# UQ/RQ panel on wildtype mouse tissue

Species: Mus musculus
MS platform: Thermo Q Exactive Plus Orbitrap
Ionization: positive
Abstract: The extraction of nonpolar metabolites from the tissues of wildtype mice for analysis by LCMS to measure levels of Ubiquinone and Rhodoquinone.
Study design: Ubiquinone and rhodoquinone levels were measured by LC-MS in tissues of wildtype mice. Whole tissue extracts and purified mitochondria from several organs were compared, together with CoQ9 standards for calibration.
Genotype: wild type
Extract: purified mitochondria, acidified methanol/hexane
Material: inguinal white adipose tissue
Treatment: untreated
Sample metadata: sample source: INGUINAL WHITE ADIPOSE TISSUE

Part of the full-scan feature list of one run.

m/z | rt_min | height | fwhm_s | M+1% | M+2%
657.588 | 5.09 | 2.5e4 | 4 | - | -
819.728 | 5.09 | 2.4e4 | 8 | - | -
790.735 | 5.09 | 2.2e4 | 4 | 50 | 92
705.511 | 5.09 | 2.1e4 | 12 | - | -
974.720 | 5.09 | 1.6e4 | 4 | - | -
612.505 | 5.09 | 1.6e4 | 5 | - | -
988.794 | 5.09 | 1.6e4 | 4 | - | -
718.659 | 5.09 | 1.4e4 | 2 | - | -
961.761 | 5.10 | 3.9e4 | 11 | - | -
947.713 | 5.10 | 3.4e4 | 5 | - | -
762.687 | 5.10 | 2.7e4 | 6 | - | -
956.801 | 5.10 | 2.4e4 | 4 | - | -
651.639 | 5.10 | 1.6e4 | 11 | - | -
665.663 | 5.10 | 1.5e4 | 4 | - | -
739.575 | 5.11 | 6.0e4 | 4 | - | -
846.736 | 5.11 | 5.5e4 | 7 | 58 | -
786.657 | 5.11 | 4.6e4 | 10 | - | -
780.691 | 5.11 | 3.7e4 | 17 | 71 | -
772.655 | 5.11 | 3.2e4 | 7 | - | -
977.685 | 5.11 | 2.7e4 | 6 | - | -
724.675 | 5.11 | 2.6e4 | 7 | - | -
799.691 | 5.11 | 2.4e4 | 2 | - | -
644.605 | 5.11 | 2.0e4 | 12 | - | -
913.217 | 5.11 | 1.9e4 | 6 | - | -
788.604 | 5.11 | 1.8e4 | 5 | - | -
647.432 | 5.11 | 1.4e4 | 5 | - | -
747.689 | 5.11 | 1.3e4 | 4 | - | -
857.670 | 5.12 | 6.3e4 | 14 | - | -
755.544 | 5.12 | 5.1e4 | 4 | - | -
831.681 | 5.12 | 3.7e4 | 10 | - | -
736.661 | 5.12 | 3.2e4 | 4 | 59 | -
715.594 | 5.12 | 3.2e4 | 5 | - | -
792.572 | 5.12 | 2.3e4 | 3 | - | -
723.667 | 5.12 | 1.6e4 | 7 | - | -
606.621 | 5.13 | 4.4e4 | 6 | 42 | -
946.729 | 5.13 | 3.4e4 | 6 | - | -
975.757 | 5.13 | 3.4e4 | 10 | - | -
707.671 | 5.13 | 2.1e4 | 14 | - | -
659.612 | 5.13 | 1.6e4 | 16 | - | -
757.674 | 5.13 | 1.6e4 | 5 | - | -
706.509 | 5.13 | 1.5e4 | 9 | - | -
811.636 | 5.14 | 6.4e4 | 3 | - | -
948.738 | 5.14 | 5.9e4 | 14 | - | -
815.680 | 5.14 | 5.2e4 | 9 | 61 | -
780.676 | 5.14 | 5.0e4 | 4 | 53 | -
641.589 | 5.14 | 4.6e4 | 9 | - | -
750.717 | 5.14 | 3.4e4 | 6 | - | -
635.562 | 5.14 | 2.6e4 | 3 | - | -
666.644 | 5.14 | 2.3e4 | 8 | - | -
686.555 | 5.14 | 2.3e4 | 8 | - | -
673.519 | 5.14 | 1.6e4 | 6 | - | -
776.462 | 5.14 | 1.6e4 | 3 | - | -
989.691 | 5.14 | 1.4e4 | 4 | - | -
931.679 | 5.15 | 6.6e4 | 10 | 47 | -
927.676 | 5.15 | 6.4e4 | 3 | - | -
688.649 | 5.15 | 6.2e4 | 5 | 64 | -
804.673 | 5.15 | 4.7e4 | 5 | 62 | -
785.632 | 5.15 | 4.0e4 | 7 | - | -
778.660 | 5.15 | 4.0e4 | 4 | 66 | -
987.671 | 5.15 | 3.6e4 | 4 | - | -
686.546 | 5.15 | 2.9e4 | 17 | - | -
972.721 | 5.15 | 2.9e4 | 6 | - | -
670.525 | 5.15 | 2.8e4 | 6 | - | -
817.448 | 5.15 | 2.3e4 | 4 | - | -
942.239 | 5.15 | 2.1e4 | 7 | - | -
613.467 | 5.15 | 2.0e4 | 4 | - | -
619.607 | 5.15 | 1.8e4 | 11 | - | -
819.717 | 5.15 | 1.8e4 | 7 | - | -
803.727 | 5.15 | 1.7e4 | 4 | - | -
617.502 | 5.15 | 1.7e4 | 3 | - | -
749.542 | 5.15 | 1.6e4 | 17 | - | -
687.557 | 5.16 | 6.5e4 | 4 | - | -
705.519 | 5.16 | 2.2e4 | 7 | - | -
777.592 | 5.16 | 1.6e4 | 6 | - | -
704.525 | 5.17 | 4.0e4 | 7 | - | -
746.687 | 5.17 | 3.0e4 | 9 | 50 | -
711.641 | 5.17 | 2.8e4 | 9 | 46 | -
965.812 | 5.17 | 2.5e4 | 6 | - | -
643.596 | 5.17 | 1.7e4 | 4 | - | -
773.659 | 5.17 | 1.6e4 | 5 | - | -
791.559 | 5.17 | 1.6e4 | 5 | - | -
813.666 | 5.18 | 5.5e4 | 4 | - | -
755.687 | 5.18 | 2.9e4 | 12 | 59 | -
997.722 | 5.18 | 2.7e4 | 2 | - | -
751.516 | 5.18 | 2.6e4 | 4 | - | -
766.692 | 5.18 | 2.6e4 | 8 | - | -
694.670 | 5.18 | 2.1e4 | 4 | - | -
684.621 | 5.18 | 2.0e4 | 2 | - | -
692.674 | 5.18 | 1.9e4 | 4 | - | -
776.723 | 5.18 | 1.9e4 | 9 | - | -
982.803 | 5.18 | 1.6e4 | 10 | - | -
719.546 | 5.18 | 1.5e4 | 6 | - | -
813.679 | 5.19 | 5.2e4 | 7 | - | -
801.712 | 5.19 | 4.3e4 | 15 | 56 | -
845.737 | 5.19 | 3.9e4 | 6 | 83 | -
825.682 | 5.19 | 3.7e4 | 3 | - | -
668.626 | 5.19 | 3.4e4 | 39 | - | -
994.803 | 5.19 | 3.4e4 | 4 | - | -
615.493 | 5.19 | 3.4e4 | 12 | - | -
792.583 | 5.19 | 2.8e4 | 3 | 64 | -
957.725 | 5.19 | 2.8e4 | 6 | - | -
676.666 | 5.19 | 2.4e4 | 6 | - | -
783.699 | 5.19 | 2.4e4 | 14 | - | -
762.561 | 5.19 | 2.4e4 | 10 | - | -
762.702 | 5.19 | 1.8e4 | 5 | - | -
648.465 | 5.19 | 1.6e4 | 7 | - | -
764.554 | 5.19 | 1.6e4 | 41 | - | -
670.536 | 5.19 | 1.4e4 | 3 | - | -
986.810 | 5.19 | 1.4e4 | 4 | - | -
808.710 | 5.20 | 6.2e4 | 12 | 57 | -
810.720 | 5.20 | 5.0e4 | 5 | 62 | -
738.665 | 5.20 | 2.5e4 | 19 | - | -
699.630 | 5.20 | 2.4e4 | 4 | - | -
653.591 | 5.20 | 2.2e4 | 5 | 60 | -
971.258 | 5.20 | 2.0e4 | 5 | - | -
777.580 | 5.20 | 1.9e4 | 25 | - | -
765.707 | 5.20 | 1.6e4 | 14 | - | -
677.498 | 5.20 | 1.5e4 | 4 | - | -
984.817 | 5.20 | 1.4e4 | 2 | - | -
958.791 | 5.21 | 2.5e4 | 15 | - | -
776.579 | 5.21 | 2.0e4 | 11 | - | -
673.640 | 5.21 | 1.6e4 | 7 | - | -
928.778 | 5.22 | 6.3e4 | 2 | - | -
971.772 | 5.22 | 5.1e4 | 7 | - | -
616.466 | 5.22 | 3.9e4 | 274 | - | -
756.671 | 5.22 | 1.6e4 | 4 | - | -
925.754 | 5.23 | 6.4e4 | 9 | - | -
794.696 | 5.23 | 5.3e4 | 7 | 65 | -
799.648 | 5.23 | 4.1e4 | 6 | 70 | -
621.443 | 5.23 | 4.0e4 | 19 | - | -
696.659 | 5.23 | 3.5e4 | 35 | - | -
810.566 | 5.23 | 2.5e4 | 12 | - | -
692.662 | 5.23 | 2.3e4 | 6 | - | -
697.642 | 5.23 | 2.2e4 | 7 | - | -
774.597 | 5.23 | 2.1e4 | 7 | - | -
785.676 | 5.23 | 2.0e4 | 3 | - | -
784.684 | 5.23 | 1.8e4 | 7 | - | -
740.659 | 5.23 | 1.5e4 | 10 | - | -
714.631 | 5.23 | 1.4e4 | 4 | - | -
723.644 | 5.23 | 1.3e4 | 5 | - | -
768.682 | 5.24 | 4.5e4 | 5 | - | -
976.745 | 5.24 | 2.4e4 | 22 | - | -
960.836 | 5.24 | 2.3e4 | 4 | - | -
739.675 | 5.24 | 1.8e4 | 8 | - | -
727.597 | 5.24 | 1.8e4 | 3 | - | -
772.632 | 5.24 | 1.6e4 | 4 | - | -
998.796 | 5.24 | 1.5e4 | 3 | - | -
791.549 | 5.24 | 1.4e4 | 8 | - | -
812.704 | 5.25 | 5.3e4 | 6 | - | -
851.752 | 5.25 | 4.8e4 | 6 | - | -
972.801 | 5.25 | 4.0e4 | 7 | - | -
751.524 | 5.25 | 3.0e4 | 15 | - | -
787.668 | 5.25 | 2.4e4 | 7 | - | -
960.819 | 5.25 | 1.9e4 | 6 | - | -
718.672 | 5.25 | 1.6e4 | 10 | - | -
662.640 | 5.25 | 1.5e4 | 11 | - | -
929.708 | 5.26 | 6.4e4 | 4 | - | -
644.618 | 5.26 | 5.7e4 | 6 | 58 | 25
927.718 | 5.26 | 5.6e4 | 9 | - | -
610.614 | 5.26 | 4.7e4 | 39 | - | -
627.465 | 5.26 | 3.8e4 | 10 | - | -
957.703 | 5.26 | 3.7e4 | 6 | - | -
824.747 | 5.26 | 3.2e4 | 10 | - | -
713.643 | 5.26 | 2.6e4 | 9 | - | -
786.692 | 5.26 | 2.5e4 | 6 | - | -
796.688 | 5.26 | 2.3e4 | 4 | - | -
797.686 | 5.26 | 2.1e4 | 10 | - | -
728.598 | 5.26 | 1.8e4 | 4 | - | -
699.618 | 5.26 | 1.7e4 | 4 | - | -
850.262 | 5.26 | 1.5e4 | 6 | 74 | -
704.661 | 5.26 | 1.4e4 | 9 | - | -
981.281 | 5.27 | 5.8e4 | 38 | 94 | 62
950.744 | 5.27 | 5.6e4 | 6 | - | -
620.635 | 5.27 | 3.7e4 | 3 | 40 | -
966.844 | 5.27 | 3.2e4 | 4 | - | -
750.727 | 5.27 | 3.2e4 | 13 | - | -
702.660 | 5.27 | 2.8e4 | 5 | - | -
771.684 | 5.27 | 2.6e4 | 4 | - | -
683.552 | 5.27 | 2.3e4 | 5 | - | -
669.628 | 5.27 | 2.1e4 | 9 | - | -
691.653 | 5.27 | 2.0e4 | 19 | - | -
836.590 | 5.27 | 1.9e4 | 13 | - | -
684.553 | 5.27 | 1.7e4 | 6 | - | -
848.273 | 5.27 | 1.7e4 | 3 | - | -
694.662 | 5.27 | 1.5e4 | 10 | - | -
953.723 | 5.28 | 5.0e4 | 5 | - | -
931.688 | 5.28 | 4.4e4 | 11 | - | -
652.645 | 5.28 | 3.0e4 | 10 | - | -
975.718 | 5.28 | 2.6e4 | 5 | 82 | 76
671.586 | 5.28 | 1.8e4 | 4 | - | -
849.276 | 5.28 | 1.5e4 | 3 | - | -
658.615 | 5.28 | 1.3e4 | 10 | - | -
793.612 | 5.29 | 3.4e4 | 4 | - | -
656.618 | 5.29 | 3.1e4 | 5 | - | -
938.291 | 5.29 | 2.9e4 | 5 | 81 | 93
816.717 | 5.29 | 2.9e4 | 6 | - | -
996.797 | 5.29 | 2.0e4 | 4 | - | -
697.651 | 5.29 | 1.8e4 | 4 | - | -
695.558 | 5.29 | 1.6e4 | 5 | - | -
756.663 | 5.29 | 1.5e4 | 9 | - | -
